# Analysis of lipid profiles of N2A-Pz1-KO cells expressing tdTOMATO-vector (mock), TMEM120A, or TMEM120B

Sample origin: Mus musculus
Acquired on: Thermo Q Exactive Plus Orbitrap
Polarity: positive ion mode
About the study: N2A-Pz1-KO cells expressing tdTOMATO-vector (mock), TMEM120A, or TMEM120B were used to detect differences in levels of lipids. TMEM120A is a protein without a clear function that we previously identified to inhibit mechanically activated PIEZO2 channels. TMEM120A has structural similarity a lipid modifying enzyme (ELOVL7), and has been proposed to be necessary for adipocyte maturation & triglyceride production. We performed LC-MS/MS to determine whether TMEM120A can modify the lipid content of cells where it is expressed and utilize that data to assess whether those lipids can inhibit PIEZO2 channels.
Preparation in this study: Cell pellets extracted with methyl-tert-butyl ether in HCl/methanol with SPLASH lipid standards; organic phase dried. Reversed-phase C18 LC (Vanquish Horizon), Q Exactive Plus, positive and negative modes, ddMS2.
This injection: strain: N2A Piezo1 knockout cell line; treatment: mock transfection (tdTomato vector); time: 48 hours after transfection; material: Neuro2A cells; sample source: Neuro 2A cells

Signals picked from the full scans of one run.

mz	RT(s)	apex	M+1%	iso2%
467.276	529	1.7e5	33	-
732.545	530	2.4e5	42	-
361.365	530	1.1e5	-	-
616.344	531	2.7e5	35	-
497.332	531	1.2e5	-	-
577.383	531	1.1e5	-	-
486.290	531	8.3e4	-	-
620.403	531	8.1e4	-	-
624.321	531	2.1e5	-	-
622.303	531	1.9e5	16	-
317.208	532	3.9e5	20	-
605.307	532	3.5e5	33	9
340.284	532	1.4e5	36	-
339.195	532	8.6e4	-	-
424.362	532	3.5e5	-	-
358.240	532	2.1e5	-	-
542.441	532	2.0e5	35	-
576.377	532	1.1e5	-	-
350.289	532	8.9e4	-	-
400.272	532	8.2e4	-	-
688.519	533	3.8e5	35	11
532.350	533	1.7e5	28	-
382.331	533	1.0e5	-	-
334.250	533	9.0e4	-	-
320.315	533	8.4e4	-	-
425.366	534	9.4e4	-	-
588.476	534	8.5e4	-	-
903.545	534	8.4e4	74	-
496.420	534	8.2e4	-	-
470.245	534	4.1e5	-	-
496.240	534	1.9e5	-	-
444.298	534	1.9e5	25	-
532.279	534	1.3e5	-	-
547.283	534	1.2e5	-	-
529.439	534	8.4e4	40	-
394.316	534	7.7e4	-	-
329.210	535	2.0e5	-	-
570.375	535	1.8e5	37	-
386.151	535	1.3e5	-	-
498.258	535	1.3e5	-	-
364.341	535	9.9e4	-	-
456.229	535	4.0e5	34	-
475.262	535	2.9e5	-	-
410.347	535	8.8e4	-	-
414.182	535	7.9e4	-	-
538.313	535	7.8e4	-	-
488.325	536	1.9e5	27	-
644.493	536	4.7e5	39	9
329.159	536	2.6e5	19	-
614.483	536	9.6e4	36	-
312.325	536	8.8e4	-	-
448.290	537	2.6e5	-	-
471.248	537	1.3e5	-	-
434.266	537	1.1e5	-	-
692.493	537	8.7e4	51	-
454.328	537	4.8e5	27	-
370.128	537	1.7e5	-	-
556.287	537	1.5e5	27	-
476.321	537	1.3e5	-	-
476.311	537	8.5e4	-	-
425.214	538	4.8e5	23	-
420.258	538	1.0e5	-	-
504.305	539	5.7e5	25	-
380.336	539	2.3e5	25	-
528.329	539	1.0e5	-	-
401.345	540	4.2e5	12	-
393.239	540	3.2e5	-	-
528.365	540	2.3e5	33	-
411.250	540	2.0e5	23	-
559.323	540	1.4e5	34	-
347.334	540	1.1e5	-	-
475.281	540	9.2e4	-	-
493.292	541	4.6e5	-	-
366.321	541	1.5e5	-	-
518.346	541	1.2e5	-	-
600.467	541	5.7e5	37	9
533.284	541	2.0e5	-	-
428.276	541	1.7e5	-	-
313.237	541	1.5e5	-	-
507.328	541	9.4e4	-	-
365.304	542	2.9e5	-	-
503.376	542	2.8e5	18	-
313.273	543	3.2e5	-	-
337.273	543	2.3e5	-	-
574.313	543	3.3e5	40	-
353.265	543	1.4e5	-	-
404.310	543	9.5e4	-	-
406.388	543	9.3e4	-	-
430.425	544	1.7e5	-	-
313.154	544	9.7e4	-	-
878.639	544	8.4e4	-	-
346.331	544	4.3e5	-	-
526.430	544	3.2e5	-	-
361.273	544	2.8e5	-	-
648.467	544	1.2e5	43	-
350.245	544	8.0e4	-	-
314.276	544	7.5e4	-	-
557.444	545	2.1e5	-	-
398.362	545	1.3e5	-	-
345.226	545	1.3e5	26	-
484.302	545	9.1e4	-	-
430.405	545	8.0e4	-	-
458.347	546	6.7e5	32	-
428.373	546	5.7e5	28	-
590.321	546	3.3e5	-	-
332.279	546	2.9e5	20	-
440.276	546	1.0e5	-	-
463.302	546	1.0e5	-	-
953.561	546	8.5e4	-	-
556.441	546	6.6e5	-	-
322.294	546	2.5e5	-	-
305.268	546	1.6e5	-	-
383.330	546	1.2e5	30	-
527.434	546	9.6e4	-	-
331.284	546	8.5e4	-	-
323.218	547	4.1e5	22	-
374.326	547	2.4e5	-	-
336.310	547	1.8e5	-	-
416.373	547	1.7e5	-	-
834.613	547	1.3e5	-	-
318.263	547	1.3e5	-	-
362.276	547	7.8e4	-	-
591.324	547	1.2e5	-	-
604.441	547	1.1e5	-	-
360.310	547	7.5e4	-	-
301.237	548	3.2e5	20	-
455.349	548	2.8e5	30	-
386.362	548	1.4e5	-	-
388.341	548	1.2e5	-	-
461.265	548	9.2e4	-	-
626.337	548	1.4e5	-	-
346.294	548	1.2e5	-	-
301.216	548	1.1e5	29	-
319.284	548	7.4e4	-	-
702.535	550	4.4e5	-	-
570.256	550	9.2e4	-	-
482.404	550	4.0e5	27	23
310.237	550	3.6e5	20	-
790.587	550	2.1e5	50	-
415.324	550	1.2e5	-	-
370.261	550	1.2e5	-	-
625.334	551	4.3e5	-	-
319.190	551	1.7e5	-	-
459.247	551	1.1e5	-	-
647.315	551	9.4e4	46	-
607.323	551	3.8e5	36	-
470.245	551	3.7e5	35	-
585.339	551	2.6e5	37	-
513.418	551	2.6e5	20	-
703.538	551	1.9e5	-	-
311.294	551	1.4e5	-	-
642.360	551	1.0e5	-	-
438.320	551	8.8e4	-	-
414.321	552	4.2e5	-	-
323.255	552	1.4e5	-	-
530.321	553	4.3e5	-	-
419.255	553	2.9e5	-	-
550.313	553	2.5e5	-	-
678.444	553	9.6e4	-	-
419.275	553	9.2e4	-	-
386.379	553	7.5e4	-	-
746.561	553	3.4e5	-	-
1027.577	553	1.8e5	-	-
522.335	553	1.6e5	34	-
395.246	553	9.6e4	-	-
556.211	553	9.0e4	-	-
390.357	553	8.4e4	-	-
314.268	553	8.3e4	-	-
1003.577	554	4.4e5	60	-
480.344	554	3.0e5	34	-
955.577	554	1.3e5	45	-
560.414	554	1.3e5	-	-
540.248	554	1.1e5	44	-
516.248	554	8.0e4	-	-
979.577	554	3.7e5	63	21
334.294	554	1.7e5	-	-
1025.558	554	1.4e5	69	-
414.288	554	1.1e5	-	-
1001.559	554	1.1e5	63	-
554.380	554	1.1e5	45	-
334.331	554	1.0e5	-	-
634.418	554	9.6e4	37	-
463.130	554	9.5e4	-	-
311.218	555	2.6e5	21	-
328.320	555	2.0e5	28	-
747.564	555	1.4e5	23	-
1019.606	555	1.0e5	54	-
610.370	555	1.0e5	-	-
603.412	555	9.2e4	-	-
547.259	555	8.3e4	-	-
438.378	555	4.0e5	34	-
1028.580	555	1.2e5	-	-
362.326	555	8.7e4	-	-
510.435	555	8.1e4	-	-
397.290	555	7.9e4	-	-
312.362	556	5.2e5	-	-
590.392	556	9.8e4	-	-
546.256	556	2.9e5	-	-
376.341	556	2.5e5	30	-
625.389	556	7.6e4	-	-
394.243	557	4.1e5	-	-
330.300	557	1.8e5	-	-
546.366	557	1.8e5	-	-
343.190	557	1.1e5	-	-
460.281	557	7.9e4	-	-
469.392	557	2.3e5	-	-
502.339	557	2.3e5	37	-
444.367	557	2.2e5	-	-
458.314	557	2.0e5	-	-
313.365	557	1.3e5	-	-
516.388	557	1.1e5	-	-
624.386	558	2.0e5	-	-
399.198	558	1.6e5	-	-
402.374	558	1.5e5	-	-
440.373	558	1.2e5	-	-
572.271	558	7.4e4	-	-
574.453	559	3.0e5	-	-
488.274	559	1.3e5	26	-
321.239	559	4.3e5	21	-
344.315	559	1.4e5	36	-
400.361	559	1.1e5	-	-
339.250	559	9.6e4	-	-
490.292	560	4.4e5	26	-
509.330	560	1.7e5	27	-
532.406	560	8.7e4	-	-
309.239	560	7.6e4	-	-
592.336	560	3.4e5	28	-
467.295	560	3.3e5	15	-
344.242	560	1.7e5	-	-
588.468	561	1.8e5	37	-
321.205	561	1.2e5	-	-
399.357	561	3.6e5	-	-
370.294	561	3.0e5	32	-
659.512	561	2.3e5	-	-
338.232	561	2.2e5	-	-
331.224	561	1.3e5	-	-
422.383	561	9.2e4	-	-
429.318	561	9.0e4	-	-
421.339	562	1.2e5	-	-
575.457	562	1.0e5	-	-
397.271	562	4.2e5	-	-
314.341	562	2.6e5	28	-
468.344	562	1.9e5	30	-
658.509	563	5.8e5	-	-
394.352	563	3.3e5	-	-
326.268	563	4.9e5	-	-
341.304	563	4.5e5	-	-
597.459	563	1.2e5	-	-
1020.609	563	1.2e5	-	-
1019.605	563	1.0e5	-	-
995.605	563	9.7e4	37	-
534.295	564	6.0e5	29	-
425.366	564	2.2e5	-	-
594.375	564	1.4e5	-	-
603.298	564	1.0e5	-	-
414.357	564	9.3e4	-	-
499.370	564	8.1e4	-	-
354.299	564	8.0e4	-	-
600.323	564	1.9e5	-	-
997.624	564	1.4e5	58	-
973.623	564	1.3e5	-	-
398.274	564	1.0e5	-	-
699.370	564	9.1e4	-	-
1013.652	565	3.1e5	56	21
531.329	565	1.8e5	58	-
1045.621	565	1.6e5	-	-
778.994	565	1.4e5	77	-
618.360	565	1.4e5	-	-
999.638	565	1.3e5	66	-
518.823	565	8.9e4	-	-
1039.668	565	5.0e5	57	19
499.347	565	4.5e5	-	-
554.392	565	2.2e5	45	-
1065.684	565	2.0e5	56	-
355.190	565	1.8e5	-	-
1021.621	565	1.8e5	49	-
610.279	565	1.7e5	20	-
521.331	565	1.0e5	-	-
493.327	566	2.2e5	-	-
478.327	566	1.6e5	51	-
327.272	566	1.4e5	-	-
792.002	566	1.0e5	-	-
565.311	566	9.5e4	-	-
562.366	566	8.7e4	-	-
442.294	567	1.2e5	-	-
882.582	567	1.2e5	56	-
472.362	567	1.1e5	-	-
464.430	567	9.8e4	-	-
664.524	567	9.2e4	-	-
1045.708	567	1.4e5	34	-
542.441	567	8.8e4	-	-
309.233	567	8.4e4	-	-
492.323	568	5.6e5	-	-
336.325	568	2.1e5	23	-
395.355	568	9.1e4	-	-
372.216	568	2.1e5	-	-
549.354	568	2.1e5	-	-
649.506	568	1.6e5	-	-
610.334	568	8.7e4	-	-
587.346	568	8.1e4	-	-
377.172	568	7.9e4	-	-
471.307	568	7.6e4	-	-
576.416	569	3.7e5	-	-
551.292	569	2.6e5	-	-
677.537	569	1.1e5	-	-
420.182	569	9.1e4	-	-
544.838	569	8.7e4	-	-
326.253	569	8.3e4	-	-
623.315	569	4.2e5	35	-
363.310	569	1.7e5	-	-
369.383	569	1.5e5	-	-
608.391	569	1.4e5	-	-
652.417	569	1.0e5	-	-
508.302	569	8.0e4	-	-
562.401	570	4.1e5	35	-
476.300	570	3.5e5	-	-
527.434	570	2.9e5	-	-
663.521	570	2.0e5	-	-
333.299	570	1.5e5	-	-
497.279	570	1.2e5	-	-
892.655	570	1.1e5	44	-
422.180	570	1.0e5	-	-
477.358	570	8.7e4	-	-
555.395	570	8.2e4	-	-
572.271	570	7.9e4	-	-
650.509	570	7.7e4	-	-
620.323	570	7.4e4	-	-
380.336	570	6.6e5	22	-
361.234	570	4.9e5	22	-
588.343	570	3.0e5	-	-
474.395	570	2.3e5	36	-
577.420	570	1.6e5	-	-
548.360	570	1.6e5	-	-
344.352	570	1.3e5	-	-
385.291	570	1.3e5	-	-
342.308	570	1.2e5	-	-
450.415	570	1.1e5	-	-
650.402	570	9.1e4	-	-
355.281	570	8.7e4	-	-
350.326	571	3.8e5	-	-
548.295	571	3.3e5	31	-
441.282	571	1.7e5	-	-
540.329	571	1.1e5	-	-
556.456	571	2.0e5	36	-
401.381	572	4.6e5	-	-
476.275	572	2.2e5	42	-
848.629	572	1.4e5	53	-
598.371	572	1.0e5	-	-
470.383	572	9.8e4	-	-
398.232	572	6.7e5	-	-
413.206	572	1.2e5	-	-
426.263	572	1.1e5	32	-
576.329	572	1.1e5	-	-
432.395	572	9.6e4	-	-
322.243	572	9.5e4	-	-
444.385	572	9.4e4	-	-
384.216	572	9.4e4	-	-
309.242	572	9.3e4	-	-
594.248	572	8.1e4	-	-
336.289	572	7.9e4	-	-
1080.633	572	7.6e4	-	-
354.177	573	3.5e5	-	-
363.289	573	1.4e5	-	-
589.347	573	1.1e5	-	-
373.271	573	9.4e4	-	-
957.591	573	7.5e4	-	-
440.279	573	5.3e5	-	-
316.284	573	2.8e5	-	-
975.639	573	2.6e5	53	-
534.355	573	2.0e5	-	-
997.621	573	1.7e5	-	-
351.329	573	7.9e4	-	-
352.261	574	6.4e5	-	-
423.286	574	1.6e5	-	-
842.586	574	1.5e5	-	-
462.296	574	1.2e5	-	-
383.140	574	1.1e5	-	-
384.310	574	1.0e5	-	-
478.323	574	9.0e4	-	-
391.130	574	8.9e4	-	-
513.318	574	3.2e5	-	-
354.258	574	2.3e5	23	-
357.216	574	1.7e5	-	-
399.235	574	1.7e5	-	-
396.346	574	1.1e5	-	-
388.393	574	1.1e5	-	-
300.261	574	1.0e5	-	-
985.614	574	9.3e4	-	-
402.384	574	9.0e4	-	-
354.336	574	8.8e4	-	-
756.464	574	8.0e4	-	-
570.472	575	4.9e5	33	-
319.284	575	3.9e5	-	-
770.480	575	3.1e5	-	-
306.300	575	2.4e5	-	-
609.339	575	1.9e5	-	-
368.315	575	1.8e5	37	-
1007.608	575	1.7e5	68	-
724.474	575	1.1e5	38	-
524.314	575	1.0e5	-	-
